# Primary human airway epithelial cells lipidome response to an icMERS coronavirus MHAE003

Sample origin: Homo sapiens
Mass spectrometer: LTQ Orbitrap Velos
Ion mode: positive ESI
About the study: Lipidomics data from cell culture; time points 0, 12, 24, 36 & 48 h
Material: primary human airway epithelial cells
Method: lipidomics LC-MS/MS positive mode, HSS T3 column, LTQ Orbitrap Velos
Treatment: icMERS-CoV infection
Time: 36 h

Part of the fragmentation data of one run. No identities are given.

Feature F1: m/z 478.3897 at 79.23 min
<mz_values>419.852 360.839 322.915 418.855 304.904 102.128 263.901 281.913</mz_values>
<intensity_values>100 40 34 16 14 10 6 5</intensity_values>

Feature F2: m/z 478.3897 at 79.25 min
<mz_values>460.525 461.493 418.369 419.348 420.385 393.252 459.754 337.390 450.275 360.189</mz_values>
<intensity_values>100 63 43 39 35 33 28 19 13 11</intensity_values>

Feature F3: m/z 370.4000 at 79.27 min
<mz_values>353.400 329.175 312.239 328.323 195.169 311.174 327.400 285.241 281.292 313.246</mz_values>
<intensity_values>100 56 34 26 19 17 16 15 12 10</intensity_values>

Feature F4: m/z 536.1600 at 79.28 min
<mz_values>299.062 476.870 415.036 281.051 149.045 417.857 359.029 167.055 344.976 320.919</mz_values>
<intensity_values>100 79 53 51 39 36 16 16 13 12</intensity_values>

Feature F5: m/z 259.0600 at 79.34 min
<mz_values>185.138 241.250 162.106 199.245 200.164 242.275 203.224 157.173 182.152 216.221</mz_values>
<intensity_values>100 94 92 43 34 29 15 14 13 11</intensity_values>

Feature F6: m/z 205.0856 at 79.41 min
<mz_values>149.196 163.104 163.950 148.111 72.905 160.175</mz_values>
<intensity_values>100 97 18 16 7 4</intensity_values>

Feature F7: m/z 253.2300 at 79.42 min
<mz_values>181.216 235.259 196.248 236.253 138.177 154.192 211.130 195.221 178.193 139.168</mz_values>
<intensity_values>100 94 75 38 31 17 14 14 13 12</intensity_values>

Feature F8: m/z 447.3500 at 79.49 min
<mz_values>289.145 307.341 431.244 429.415 99.078 430.493 235.254 389.250 387.320 149.117</mz_values>
<intensity_values>100 35 31 30 13 11 9 8 5 5</intensity_values>

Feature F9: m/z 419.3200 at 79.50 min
<mz_values>360.839 149.023</mz_values>
<intensity_values>100 37</intensity_values>

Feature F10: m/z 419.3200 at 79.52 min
<mz_values>275.265 127.122 293.201 149.080 85.117 359.284 361.200 400.661 363.356 261.087</mz_values>
<intensity_values>100 54 29 15 12 12 9 5 4 4</intensity_values>

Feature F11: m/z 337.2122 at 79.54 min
<mz_values>319.310 277.266 320.373 279.206 301.233 295.287 179.212 278.304 139.165 251.273</mz_values>
<intensity_values>100 19 15 15 11 9 7 6 6 5</intensity_values>

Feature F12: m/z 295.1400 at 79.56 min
<mz_values>277.333 278.327 196.242 181.216 140.015 253.185 141.137 197.245 198.251 235.219</mz_values>
<intensity_values>100 72 56 47 25 13 13 12 12 10</intensity_values>

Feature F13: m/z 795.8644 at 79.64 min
<mz_values>664.732 678.748 132.138 118.123</mz_values>
<intensity_values>100 17 15 5</intensity_values>

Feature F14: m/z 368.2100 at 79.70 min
<mz_values>132.158 350.396</mz_values>
<intensity_values>100 26</intensity_values>

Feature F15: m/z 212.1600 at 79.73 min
<mz_values>152.186 170.197 126.148 184.218 171.191 110.001 155.967 179.116</mz_values>
<intensity_values>100 92 83 14 14 9 6 5</intensity_values>

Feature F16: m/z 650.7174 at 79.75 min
<mz_values>632.906 633.788 590.704 594.577 591.901 592.740 566.352 593.634 328.658 615.793</mz_values>
<intensity_values>100 35 18 13 9 9 6 6 5 5</intensity_values>

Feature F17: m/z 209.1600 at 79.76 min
<mz_values>191.155 149.086 167.136 152.165 151.173 192.096 190.112</mz_values>
<intensity_values>100 71 37 18 11 10 5</intensity_values>

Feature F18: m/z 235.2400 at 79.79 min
<mz_values>118.152 138.182 193.135 153.178</mz_values>
<intensity_values>100 17 11 5</intensity_values>

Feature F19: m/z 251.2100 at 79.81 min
<mz_values>180.155 117.150 181.219 125.164 207.184 119.136 135.083 206.059 110.888 108.062</mz_values>
<intensity_values>100 53 25 22 16 14 14 14 11 10</intensity_values>

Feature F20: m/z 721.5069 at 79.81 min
<mz_values>184.073 185.077</mz_values>
<intensity_values>100 8</intensity_values>

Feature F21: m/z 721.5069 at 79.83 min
<mz_values>703.804 704.865 661.464 703.034 595.393 663.728 597.789 580.794 636.366 662.661</mz_values>
<intensity_values>100 47 41 37 26 22 20 18 18 17</intensity_values>

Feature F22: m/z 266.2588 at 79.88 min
<mz_values>151.178 193.200 164.215 207.254 220.009 149.077 202.939 221.178 225.138 165.213</mz_values>
<intensity_values>100 43 29 20 18 13 13 13 12 11</intensity_values>

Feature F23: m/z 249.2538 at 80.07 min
<mz_values>132.151 118.152</mz_values>
<intensity_values>100 34</intensity_values>

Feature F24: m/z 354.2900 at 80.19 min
<mz_values>103.123 175.195 337.386</mz_values>
<intensity_values>100 65 43</intensity_values>

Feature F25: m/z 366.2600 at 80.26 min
<mz_values>349.389 306.329 324.284 154.159 321.390 309.232 323.293 350.176 331.274 221.251</mz_values>
<intensity_values>100 83 38 38 29 26 23 20 17 16</intensity_values>

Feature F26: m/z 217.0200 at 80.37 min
<mz_values>157.155 199.237 158.140 200.235 175.063 172.223 176.128 115.114 129.096 121.108</mz_values>
<intensity_values>100 52 43 19 17 11 11 7 6 5</intensity_values>

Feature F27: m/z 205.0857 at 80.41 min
<mz_values>163.088 162.188 164.208 176.200 123.121 147.151 91.072 107.030</mz_values>
<intensity_values>100 40 39 19 18 13 12 5</intensity_values>

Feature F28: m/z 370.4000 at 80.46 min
<mz_values>329.200 328.285 282.231 227.188 312.367 195.140 311.300 327.318 361.715 313.283</mz_values>
<intensity_values>100 38 27 26 25 23 18 17 14 14</intensity_values>

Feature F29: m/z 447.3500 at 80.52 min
<mz_values>289.311 431.275 307.350 430.460 85.098 389.384 149.181 327.358 403.046</mz_values>
<intensity_values>100 50 42 19 13 11 7 6 5</intensity_values>

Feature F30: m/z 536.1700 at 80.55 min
<mz_values>299.062 417.857 149.045 281.051 476.870 415.037 344.976 320.919 167.055 358.844</mz_values>
<intensity_values>100 66 51 50 35 30 27 20 18 17</intensity_values>

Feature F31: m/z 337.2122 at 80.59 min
<mz_values>253.182 293.353 239.299 183.164 179.192 266.793 95.044 185.194 299.042 255.165</mz_values>
<intensity_values>100 77 58 55 52 45 39 34 29 29</intensity_values>

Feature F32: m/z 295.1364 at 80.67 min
<mz_values>277.322 253.316 100.051 99.127 161.087</mz_values>
<intensity_values>100 13 6 5 4</intensity_values>

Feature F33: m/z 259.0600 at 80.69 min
<mz_values>185.125 199.250 217.201 198.251 202.110 216.169 214.928 143.121 185.926 166.153</mz_values>
<intensity_values>100 54 48 24 15 14 14 14 6 4</intensity_values>

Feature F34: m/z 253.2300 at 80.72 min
<mz_values>235.293 196.230 180.223 138.112 139.161 154.130 153.084 141.164 140.160 211.142</mz_values>
<intensity_values>100 86 51 47 26 23 17 16 15 15</intensity_values>

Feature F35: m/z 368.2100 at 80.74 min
<mz_values>351.400 310.272 333.346 309.202 308.252 325.680 266.313 293.360 324.374 307.166</mz_values>
<intensity_values>100 70 44 44 44 18 17 14 13 13</intensity_values>

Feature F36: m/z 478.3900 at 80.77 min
<mz_values>419.852 322.914 360.839 418.856 304.904 102.128 263.901</mz_values>
<intensity_values>100 31 31 20 18 8 5</intensity_values>

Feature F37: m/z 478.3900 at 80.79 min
<mz_values>461.461 459.724 393.325 419.453 418.500 415.334 420.432 394.290 422.410 404.490</mz_values>
<intensity_values>100 74 43 35 30 27 25 22 20 15</intensity_values>

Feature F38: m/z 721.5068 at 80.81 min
<mz_values>184.073 185.077 595.338</mz_values>
<intensity_values>100 7 5</intensity_values>

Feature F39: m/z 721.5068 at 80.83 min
<mz_values>703.786 704.696 661.452 595.600 702.804 184.182 580.797 662.657 663.710 679.724</mz_values>
<intensity_values>100 42 41 39 31 29 26 22 20 18</intensity_values>

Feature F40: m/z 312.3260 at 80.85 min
<mz_values>252.258 227.235 295.348 267.198 228.272 254.309 266.302 277.330 269.265 255.166</mz_values>
<intensity_values>100 74 53 25 20 19 19 18 17 16</intensity_values>

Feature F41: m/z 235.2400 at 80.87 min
<mz_values>118.154 193.003 218.269</mz_values>
<intensity_values>100 15 6</intensity_values>

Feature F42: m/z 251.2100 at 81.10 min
<mz_values>233.281 194.242 234.273 191.203 139.145 180.233 209.258 195.193 140.156 169.196</mz_values>
<intensity_values>100 82 56 39 36 20 14 14 10 10</intensity_values>

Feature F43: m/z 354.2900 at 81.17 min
<mz_values>103.116 175.160 337.337</mz_values>
<intensity_values>100 83 50</intensity_values>

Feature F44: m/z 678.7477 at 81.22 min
<mz_values>660.960 661.754 619.441 618.360 356.701 620.717 662.866 642.791 593.617</mz_values>
<intensity_values>100 68 13 10 6 6 5 4 4</intensity_values>

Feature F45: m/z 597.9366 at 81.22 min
<mz_values>133.085 194.989 343.121 156.054 148.006 113.968 567.541 242.043 157.949 191.233</mz_values>
<intensity_values>100 93 92 92 90 90 87 86 85 84</intensity_values>

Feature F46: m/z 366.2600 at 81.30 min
<mz_values>308.249 154.199 309.217 324.291 331.358 307.248 281.312 260.287 322.341 221.168</mz_values>
<intensity_values>100 88 78 77 66 65 61 42 33 32</intensity_values>

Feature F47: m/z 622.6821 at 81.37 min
<mz_values>604.965 605.881 562.455 563.374 537.634 587.238 565.773 564.719 521.425 576.631</mz_values>
<intensity_values>100 20 15 12 8 7 7 6 6 6</intensity_values>

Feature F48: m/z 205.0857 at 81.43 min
<mz_values>187.227 177.180 164.204 135.170 136.181 195.145 147.135 179.974 184.142</mz_values>
<intensity_values>100 51 38 13 7 7 6 6 4</intensity_values>

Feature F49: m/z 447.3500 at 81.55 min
<mz_values>289.193 141.116 431.184 307.280 429.414 85.097 235.247 389.336 149.085 387.409</mz_values>
<intensity_values>100 67 50 37 27 19 11 10 6 5</intensity_values>

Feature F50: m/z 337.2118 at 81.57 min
<mz_values>319.370 277.327 279.309 320.340 235.264 259.256 253.138 179.050 310.005</mz_values>
<intensity_values>100 24 21 14 7 7 7 5 4</intensity_values>

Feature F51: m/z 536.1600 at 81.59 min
<mz_values>299.062 476.870 281.051 415.036 149.045 417.857 359.028 167.055 344.976 223.063</mz_values>
<intensity_values>100 56 55 54 39 26 17 15 15 10</intensity_values>

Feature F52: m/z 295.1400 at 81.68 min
<mz_values>277.279 278.302 181.235 235.298 253.257 197.253 239.225 237.212 236.201 183.231</mz_values>
<intensity_values>100 70 33 19 13 11 11 11 8 8</intensity_values>

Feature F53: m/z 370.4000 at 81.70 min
<mz_values>353.385 329.134 285.187 312.211 328.196 132.123 311.274 325.306 334.318 195.148</mz_values>
<intensity_values>100 49 28 26 24 12 12 12 11 9</intensity_values>

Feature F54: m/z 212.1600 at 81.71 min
<mz_values>154.199 180.224 113.115 137.107 57.983 196.107</mz_values>
<intensity_values>100 25 19 15 8 4</intensity_values>

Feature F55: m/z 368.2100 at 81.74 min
<mz_values>132.149 308.293 349.655 132.913</mz_values>
<intensity_values>100 9 7 6</intensity_values>

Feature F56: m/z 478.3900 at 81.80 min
<mz_values>461.472 418.233 393.301 394.259 420.353 421.306 419.430 459.678 469.271 361.232</mz_values>
<intensity_values>100 44 34 31 25 24 21 14 12 11</intensity_values>

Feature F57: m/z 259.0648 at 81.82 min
<mz_values>185.187 162.189 186.112 202.124 203.178 200.219 215.131 162.984 216.220 201.164</mz_values>
<intensity_values>100 82 21 18 16 16 11 10 9 8</intensity_values>

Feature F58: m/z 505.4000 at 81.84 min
<mz_values>487.545 445.331 497.151 447.480 488.438 420.283 417.396 463.341 459.768 421.132</mz_values>
<intensity_values>100 23 20 17 17 16 11 11 10 10</intensity_values>

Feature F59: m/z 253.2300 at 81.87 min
<mz_values>181.233 235.259 196.225 138.145 154.151 210.984 153.168</mz_values>
<intensity_values>100 77 73 31 21 17 14</intensity_values>

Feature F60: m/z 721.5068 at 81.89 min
<mz_values>703.863 703.012 663.413 184.076 704.728 595.478 597.850 636.514 661.534 678.904</mz_values>
<intensity_values>100 41 41 37 36 32 26 23 23 20</intensity_values>

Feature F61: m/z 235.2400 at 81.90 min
<mz_values>118.159 193.133 217.246 138.169 175.135 153.188 218.184</mz_values>
<intensity_values>100 15 14 14 8 7 5</intensity_values>

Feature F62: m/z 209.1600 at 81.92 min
<mz_values>191.108 149.041 167.106 152.166 192.164 151.063 163.185 181.220 111.145</mz_values>
<intensity_values>100 62 27 23 12 8 5 5 4</intensity_values>

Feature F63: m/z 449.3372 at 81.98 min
<mz_values>109.101 123.117 97.101 431.726 95.085 179.027 151.149 221.192 96.950 125.133</mz_values>
<intensity_values>100 94 47 47 45 45 43 39 39 39</intensity_values>

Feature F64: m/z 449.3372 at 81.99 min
<mz_values>431.492 391.294 432.498 421.457 364.203 433.360 290.143 350.374 365.318 440.740</mz_values>
<intensity_values>100 24 22 12 9 8 8 8 7 6</intensity_values>

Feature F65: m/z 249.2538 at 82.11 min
<mz_values>192.247 176.149 189.207 123.166 138.171 123.844 221.262 190.224 133.835 164.172</mz_values>
<intensity_values>100 38 37 16 12 10 8 7 6 6</intensity_values>

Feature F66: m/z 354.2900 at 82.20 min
<mz_values>103.112 175.144 337.382 118.150</mz_values>
<intensity_values>100 72 44 39</intensity_values>

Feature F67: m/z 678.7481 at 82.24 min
<mz_values>660.996 661.788 662.666 618.903 643.747 620.742 593.361 594.308 354.676 617.970</mz_values>
<intensity_values>100 77 17 11 6 6 6 6 5 4</intensity_values>

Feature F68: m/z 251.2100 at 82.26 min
<mz_values>154.174 233.243 234.241 179.197 191.148 153.179 193.176 209.244 195.248 192.192</mz_values>
<intensity_values>100 47 22 20 16 12 10 8 6 5</intensity_values>

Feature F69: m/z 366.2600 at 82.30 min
<mz_values>348.430 154.178 308.291 324.404 296.202 268.313 267.287 277.286 305.819 307.285</mz_values>
<intensity_values>100 14 13 12 11 11 10 9 9 9</intensity_values>

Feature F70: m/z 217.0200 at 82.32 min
<mz_values>199.236 172.886 200.240 200.947 181.069 114.838 159.190 210.915 161.205</mz_values>
<intensity_values>100 68 44 14 10 10 7 6 5</intensity_values>

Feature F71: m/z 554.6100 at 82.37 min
<mz_values>554.615 297.335 296.331 535.600 298.338 536.603 301.329 300.326</mz_values>
<intensity_values>100 36 27 16 5 5 3 3</intensity_values>

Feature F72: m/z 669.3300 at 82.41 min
<mz_values>552.803 295.350 652.575 650.969 611.256 651.792 550.941</mz_values>
<intensity_values>100 8 7 7 6 6 4</intensity_values>

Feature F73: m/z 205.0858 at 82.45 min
<mz_values>163.153 149.119 147.001 135.124 165.135 178.838 123.111</mz_values>
<intensity_values>100 79 15 15 7 7 6</intensity_values>

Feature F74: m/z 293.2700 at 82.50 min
<mz_values>164.143 236.213 138.128 153.139 124.112 178.159 221.201 250.228 98.097 276.245</mz_values>
<intensity_values>100 99 95 66 62 53 48 44 33 28</intensity_values>

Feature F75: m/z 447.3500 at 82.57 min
<mz_values>289.174 141.121 431.240 307.266 429.484 85.116 389.425 430.390 362.375</mz_values>
<intensity_values>100 60 37 34 25 11 9 8 4</intensity_values>

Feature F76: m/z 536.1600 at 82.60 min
<mz_values>299.062 281.051 149.045 417.857 415.036 344.976 476.870 167.055 359.028 320.919</mz_values>
<intensity_values>100 54 50 42 30 28 24 19 16 14</intensity_values>

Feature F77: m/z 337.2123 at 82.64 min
<mz_values>277.276 320.371 279.239 280.239 291.272 238.279 253.251 207.964 239.293 293.293</mz_values>
<intensity_values>100 82 70 42 37 32 24 23 23 21</intensity_values>

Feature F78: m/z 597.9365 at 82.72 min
<mz_values>580.712 579.731 581.715 538.442 513.340 537.518 539.364 540.372 562.577 535.986</mz_values>
<intensity_values>100 91 46 38 38 36 24 21 16 13</intensity_values>

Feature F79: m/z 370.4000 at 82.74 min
<mz_values>353.404 285.332 328.355 329.233 311.321 295.328 312.326 354.171 362.266 335.347</mz_values>
<intensity_values>100 39 34 26 18 18 14 12 11 11</intensity_values>

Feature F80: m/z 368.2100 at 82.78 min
<mz_values>349.715 310.296 309.364 323.312 311.249 293.320 111.140 325.405 284.154 327.246</mz_values>
<intensity_values>100 96 92 52 44 35 34 33 31 30</intensity_values>

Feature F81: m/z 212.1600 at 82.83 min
<mz_values>155.185 153.153 152.173 58.087 114.148 180.220 167.192 140.920 184.182</mz_values>
<intensity_values>100 65 48 14 14 11 9 7 4</intensity_values>

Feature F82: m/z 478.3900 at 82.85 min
<mz_values>419.852 322.914 360.839 304.904 418.855 102.128 263.902 123.117</mz_values>
<intensity_values>100 33 30 13 13 8 5 4</intensity_values>

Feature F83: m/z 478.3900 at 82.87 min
<mz_values>461.520 459.838 393.385 418.695 436.971 417.671 419.735 443.442 421.495 391.479</mz_values>
<intensity_values>100 50 38 32 28 22 21 16 14 14</intensity_values>

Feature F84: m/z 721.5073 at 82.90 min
<mz_values>184.073 185.076 595.337</mz_values>
<intensity_values>100 7 4</intensity_values>

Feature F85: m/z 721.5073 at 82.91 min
<mz_values>703.863 702.859 595.494 184.188 661.788 704.737 636.152 663.727 397.362 705.564</mz_values>
<intensity_values>100 46 42 36 33 31 29 25 20 15</intensity_values>

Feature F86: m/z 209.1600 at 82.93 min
<mz_values>191.080 149.087 167.168 152.144 151.056 192.164 149.891</mz_values>
<intensity_values>100 58 35 25 11 6 4</intensity_values>

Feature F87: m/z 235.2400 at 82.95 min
<mz_values>138.185 193.174 175.173 138.841 174.012 176.088 194.174 135.092</mz_values>
<intensity_values>100 97 51 27 13 9 7 7</intensity_values>

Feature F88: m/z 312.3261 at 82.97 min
<mz_values>227.252 295.354 254.286 141.973 253.306 271.310 209.215 239.206 98.117 161.104</mz_values>
<intensity_values>100 95 54 31 14 14 13 11 9 9</intensity_values>

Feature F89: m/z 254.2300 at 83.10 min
<mz_values>236.286 196.223 197.214 237.257 138.158 182.212 178.227 152.143 194.196 154.167</mz_values>
<intensity_values>100 62 49 41 35 26 18 18 18 10</intensity_values>

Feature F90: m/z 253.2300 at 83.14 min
<mz_values>196.226 138.165 236.300 153.201 139.115 211.147 181.908 195.215 197.113 156.200</mz_values>
<intensity_values>100 55 48 28 26 23 22 11 7 6</intensity_values>

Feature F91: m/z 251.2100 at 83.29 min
<mz_values>154.201 234.292 124.151 180.199</mz_values>
<intensity_values>100 18 15 7</intensity_values>

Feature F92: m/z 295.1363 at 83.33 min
<mz_values>238.954 253.296 220.267 236.258 261.168 154.960 254.312 212.130 207.261 153.147</mz_values>
<intensity_values>100 44 40 30 27 25 19 19 17 16</intensity_values>

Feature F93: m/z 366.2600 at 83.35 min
<mz_values>348.389 349.383 306.132 154.200 308.379 282.246 294.363 284.166 324.379 281.244</mz_values>
<intensity_values>100 32 26 22 14 10 10 8 7 7</intensity_values>

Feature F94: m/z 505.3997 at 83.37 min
<mz_values>487.542 445.533 497.143 447.177 420.255 463.509 421.057 469.694 411.688 416.954</mz_values>
<intensity_values>100 32 29 28 14 14 12 10 8 8</intensity_values>

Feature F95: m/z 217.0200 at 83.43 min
<mz_values>157.149 199.230 176.039 200.197 158.037 175.196 173.174 99.111 143.189 183.204</mz_values>
<intensity_values>100 83 34 28 20 15 15 15 13 9</intensity_values>

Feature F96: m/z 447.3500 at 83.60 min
<mz_values>289.256 431.283 429.485 307.333 99.132 387.419 389.480 430.348 149.104 288.154</mz_values>
<intensity_values>100 47 31 29 16 12 11 11 9 8</intensity_values>

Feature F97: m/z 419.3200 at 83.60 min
<mz_values>360.839 149.023 378.847</mz_values>
<intensity_values>100 48 6</intensity_values>

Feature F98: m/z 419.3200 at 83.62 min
<mz_values>275.230 127.103 401.385 293.250 359.238 149.084 402.453 363.380 375.362 361.304</mz_values>
<intensity_values>100 46 31 27 21 17 10 7 7 7</intensity_values>

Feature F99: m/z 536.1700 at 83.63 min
<mz_values>299.062 281.051 149.045 417.857 415.036 476.870 344.976 167.055 359.028 320.919</mz_values>
<intensity_values>100 56 53 38 36 28 25 20 17 13</intensity_values>

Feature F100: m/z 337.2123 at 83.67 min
<mz_values>319.384 295.338 278.312 279.283 280.333 179.209 252.721 151.177 255.104 305.233</mz_values>
<intensity_values>100 17 10 10 8 7 6 5 5 4</intensity_values>
